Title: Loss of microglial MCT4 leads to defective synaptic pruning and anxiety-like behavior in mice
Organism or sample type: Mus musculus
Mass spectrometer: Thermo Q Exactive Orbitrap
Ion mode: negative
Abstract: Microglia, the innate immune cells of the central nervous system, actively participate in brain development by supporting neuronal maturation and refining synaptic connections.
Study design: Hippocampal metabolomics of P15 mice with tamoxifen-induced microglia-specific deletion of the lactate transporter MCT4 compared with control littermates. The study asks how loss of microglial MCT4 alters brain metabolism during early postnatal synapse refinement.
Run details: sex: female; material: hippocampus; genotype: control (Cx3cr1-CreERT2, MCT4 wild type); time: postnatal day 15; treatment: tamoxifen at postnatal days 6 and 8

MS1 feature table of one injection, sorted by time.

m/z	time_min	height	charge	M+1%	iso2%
411.169	1.98	3.2e4	-	-	-
311.117	1.98	2.6e4	-	-	-
391.288	1.98	1.2e4	-	-	-
299.186	1.98	9.1e3	-	-	-
634.336	1.98	7.0e3	-	-	-
355.089	1.98	6.3e3	-	-	-
279.091	1.98	6.0e3	-	-	-
341.091	1.98	5.7e3	-	-	-
375.318	1.98	5.3e3	-	-	-
838.560	1.98	4.4e3	-	-	-
531.247	1.98	4.0e3	-	-	-
367.197	1.98	3.5e3	-	-	-
347.094	1.98	3.2e3	-	-	-
169.876	1.98	2.8e3	-	-	-
87.842	1.98	2.7e3	-	-	-
405.268	1.99	3.2e4	-	-	-
421.262	1.99	5.4e3	-	-	-
786.529	1.99	3.7e3	-	-	-
425.129	1.99	3.7e3	-	-	-
244.982	1.99	3.0e3	-	-	-
816.531	2.00	4.7e3	-	-	-
521.118	2.00	4.4e3	-	-	-
742.539	2.00	4.1e3	-	-	-
876.575	2.00	4.0e3	-	-	-
448.168	2.00	3.2e3	-	-	-
371.138	2.00	4.8e4	1	20	11
834.529	2.00	3.8e4	-	-	-
827.564	2.00	2.5e4	1	39	-
882.529	2.00	2.4e4	1	50	25
283.191	2.00	1.5e4	-	-	-
444.197	2.00	1.3e4	-	-	-
878.498	2.00	1.3e4	1	55	-
480.309	2.00	9.8e3	-	-	-
357.247	2.00	9.7e3	-	-	-
832.514	2.00	8.2e3	-	-	-
489.147	2.00	8.0e3	-	-	-
810.529	2.00	7.6e3	1	40	-
381.195	2.00	7.4e3	-	-	-
419.284	2.00	7.3e3	-	-	-
384.176	2.00	6.8e3	-	-	-
